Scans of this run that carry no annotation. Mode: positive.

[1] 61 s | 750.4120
strong (>30%): 709.382 710.383 711.382
medium (5-30%): 712.383 693.351 695.349
weak (<5%): 694.346 713.389 747.863 709.857 654.323 655.318 747.515 714.384 226.949 677.336 236.909 696.343 537.914 709.519 251.084 318.064 474.928 693.121 746.759 745.829 626.743 165.095

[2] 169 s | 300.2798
strong (>30%): 300.278
medium (5-30%): 225.109 140.145 213.047
weak (<5%): 235.172 221.116 237.075 221.080 199.081 162.972 283.172 153.055 283.119 264.112 231.056 240.989 298.144 257.251 167.065 191.109 223.943 219.097 284.121 205.125 169.089 239.088 243.060 214.091

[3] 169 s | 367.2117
strong (>30%): 367.210 365.197 365.157
medium (5-30%): 197.083 291.057 195.100 365.118 349.138 347.187 183.111 219.079 181.103 239.069 281.135 159.087 351.151 149.075 209.121 251.132 144.057 211.068 167.085 310.124 127.003 285.060 327.158 173.093 235.093

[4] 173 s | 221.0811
strong (>30%): 221.079
medium (5-30%): 135.082 154.054 200.074 158.041 131.031 151.076 119.052 185.039 219.118 147.087 207.079 135.057 166.096 193.037 163.979 190.049 127.070 147.048 113.060 155.096 179.035 181.067 107.085 138.048 98.019 176.057 147.193

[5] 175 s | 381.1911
strong (>30%): 381.191
medium (5-30%): 379.170
weak (<5%): 361.160 379.211 317.132 319.155 363.177 344.163 209.118 305.140 365.187 263.124 303.156 123.079 302.150 255.096 265.144 323.154 299.127 349.200 365.157 219.097 151.074 223.097 305.181 165.031 285.070 167.069

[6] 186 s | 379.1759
strong (>30%): 379.173
medium (5-30%): 377.231
weak (<5%): 275.126 225.110 376.213 163.075 319.189 363.176 197.092 377.181 333.164 343.192 237.111 236.105 377.157 277.140 361.171 329.148 338.178 259.715 363.224 263.091 211.093 345.201 349.165 123.088 351.111 185.139

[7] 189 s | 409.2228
strong (>30%): 409.222
medium (5-30%): 407.203
weak (<5%): 363.175 391.209 221.086 237.148 327.184 225.067 235.097 177.094 255.132 151.075 365.195 207.085 320.152 193.086 393.224 137.066 329.175 333.176 239.119 357.205 167.064 211.095 225.123 336.679 341.117 315.160

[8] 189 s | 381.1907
strong (>30%): 379.175 381.188
medium (5-30%): 219.103 255.086 237.110 279.143 309.129 325.102 224.086 165.125 231.106 105.078 167.064 214.088 337.198 125.066 146.106 157.055 287.090 166.032 221.093 121.067 137.062 254.015 337.167 377.367 190.123 259.132

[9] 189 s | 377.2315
strong (>30%): 377.229 375.214
medium (5-30%): 173.133 357.209 153.058 323.153 133.028 211.100 293.158 309.081 185.094 159.117 375.255 157.093 167.075 151.119 130.056 189.092 250.998 345.168 193.087 95.051 254.101 331.119 352.009 147.135 289.191 117.074

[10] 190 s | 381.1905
strong (>30%): 381.190 379.172
medium (5-30%): 379.245 379.210 321.132 223.099 319.160 227.087 378.659 181.085 235.097
weak (<5%): 249.113 225.103 183.119 333.130 191.065 329.209 217.104 345.172 361.167 263.129 149.039 305.053 147.118 289.104 175.150 255.160 265.099

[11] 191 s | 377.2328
strong (>30%): 377.227 375.215 375.174 357.211 159.079 283.060 129.074 362.167 205.056
medium (5-30%): 262.026 121.100 360.219 298.157 119.098 368.221 345.249 143.055 199.042 269.119 255.184 357.154 229.128 233.128 311.166 333.207 231.142 147.085 169.104

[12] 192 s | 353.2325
strong (>30%): 353.229 351.213
medium (5-30%): 287.165 305.176 135.084 247.172 291.192 159.104 200.153 210.086 279.143 279.175 182.127 307.186 181.124 319.279 150.095 288.169 218.179 289.147 312.069 351.177 97.029 289.172 216.143
weak (<5%): 125.099 231.178 243.050

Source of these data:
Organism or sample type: Cyanobacteria
Instrument: maXis
Preparation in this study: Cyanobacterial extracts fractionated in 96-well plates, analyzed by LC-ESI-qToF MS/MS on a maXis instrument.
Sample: method: LC-ESI-qToF MS/MS, maXis
Dataset: Cyanobacteria
